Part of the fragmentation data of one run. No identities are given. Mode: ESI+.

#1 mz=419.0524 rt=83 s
(258.005 100)
(276.016 52)
(419.054 23)
(210.043 7)

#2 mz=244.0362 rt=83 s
(105.034 100)
(162.055 32)
(134.060 17)
(244.037 8)
(198.051 7)
(202.048 7)
(216.041 6)
(101.109 3)

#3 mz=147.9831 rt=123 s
(124.015 100)
(91.054 16)
(142.026 9)
(130.967 8)
(130.029 6)
(97.008 6)
(89.940 5)
(125.961 4)
(107.950 3)

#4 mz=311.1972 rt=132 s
(311.195 100)
(111.092 13)
(123.044 12)
(211.145 11)
(201.055 11)
(293.079 9)
(145.064 9)
(196.859 8)
(307.740 7)
(109.086 7)
(237.833 7)
(136.031 7)
(182.054 6)

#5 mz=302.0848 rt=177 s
(302.084 100)
(211.030 12)
(123.044 9)
(210.023 9)
(207.067 6)
(242.110 5)
(196.231 4)
(121.028 4)
(68.979 4)
(56.069 3)

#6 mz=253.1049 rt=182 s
(253.106 100)
(206.154 67)
(234.149 50)
(207.158 20)
(235.152 16)
(149.084 9)
(107.049 9)
(211.075 8)
(85.054 6)
(124.023 6)

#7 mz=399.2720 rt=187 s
(399.273 100)
(238.973 6)
(70.065 6)
(67.940 6)
(81.090 5)

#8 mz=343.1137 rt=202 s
(343.117 100)
(67.055 6)

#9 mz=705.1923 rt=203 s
(375.082 100)
(331.092 15)
(376.084 13)
(603.628 5)
(355.076 5)
(183.096 4)
(293.251 4)
(66.904 3)
(63.039 3)
(86.050 3)

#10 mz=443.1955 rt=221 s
(259.086 100)
(277.096 55)
(241.075 32)
(443.196 25)
(260.089 8)
(302.196 5)
(118.086 4)
(223.065 4)
(160.097 4)

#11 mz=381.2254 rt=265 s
(381.224 100)
(363.252 19)
(161.132 15)
(238.004 13)
(145.101 12)
(159.117 12)
(261.826 12)
(109.101 11)
(203.219 11)
(240.007 11)
(251.221 11)
(107.085 10)
(174.962 10)

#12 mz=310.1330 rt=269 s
(287.117 100)
(305.127 71)
(269.106 45)
(213.080 11)
(251.096 9)
(275.200 7)
(239.096 7)
(306.131 6)
(291.196 5)
(231.091 5)
(81.070 5)
(288.121 4)
(109.065 4)
(67.055 4)

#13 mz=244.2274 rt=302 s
(198.222 100)
(244.228 14)
(107.822 10)
(195.605 8)
(198.621 7)
(66.273 7)
(61.320 7)
(78.406 6)
(55.296 6)
(54.333 6)
(57.608 6)
(74.700 5)

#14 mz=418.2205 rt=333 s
(119.086 100)
(120.089 69)
(121.092 13)
(333.054 4)
(61.950 3)

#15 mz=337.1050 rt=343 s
(337.105 100)
(64.978 5)
(92.959 3)
(59.956 3)
(105.967 3)
(66.888 2)

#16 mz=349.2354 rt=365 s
(349.236 100)
(331.261 10)
(197.247 7)

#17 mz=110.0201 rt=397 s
(87.004 100)
(77.999 13)
(96.009 11)
(67.055 8)
(88.004 8)
(81.070 4)
(72.937 4)

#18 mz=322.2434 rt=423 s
(322.244 100)
(265.104 13)
(290.323 9)
(212.126 8)
(51.046 7)

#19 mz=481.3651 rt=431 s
(481.366 100)
(133.086 14)
(89.060 12)
(283.177 9)
(71.086 8)
(375.779 8)
(295.343 7)
(57.070 7)
(303.045 6)
(363.202 6)
(79.973 6)

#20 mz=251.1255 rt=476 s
(251.126 100)
(193.083 76)

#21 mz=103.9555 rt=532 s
(62.930 100)
(58.066 22)

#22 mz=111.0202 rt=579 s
(69.045 100)
(93.070 83)
(55.055 76)
(70.040 58)

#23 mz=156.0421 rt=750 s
(113.964 100)
(72.937 90)
(156.042 74)
(131.975 37)
(90.948 30)
(115.964 20)
(74.097 15)
(73.938 11)
(74.938 8)
(114.966 8)
(130.063 8)
(132.977 6)
(126.956 5)
(133.950 5)

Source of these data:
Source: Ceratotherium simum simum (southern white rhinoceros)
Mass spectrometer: Q Exactive
Sex: female
Method: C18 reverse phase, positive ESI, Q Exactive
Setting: zoo
Health: healthy
Latitude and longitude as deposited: 32.88 N, 117.23 W
Material: feces
Extract: methanol-water (1:1)
Data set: SD Zoo - Rhino fecal samples 2019
Keywords: Rhino, fecal
MassIVE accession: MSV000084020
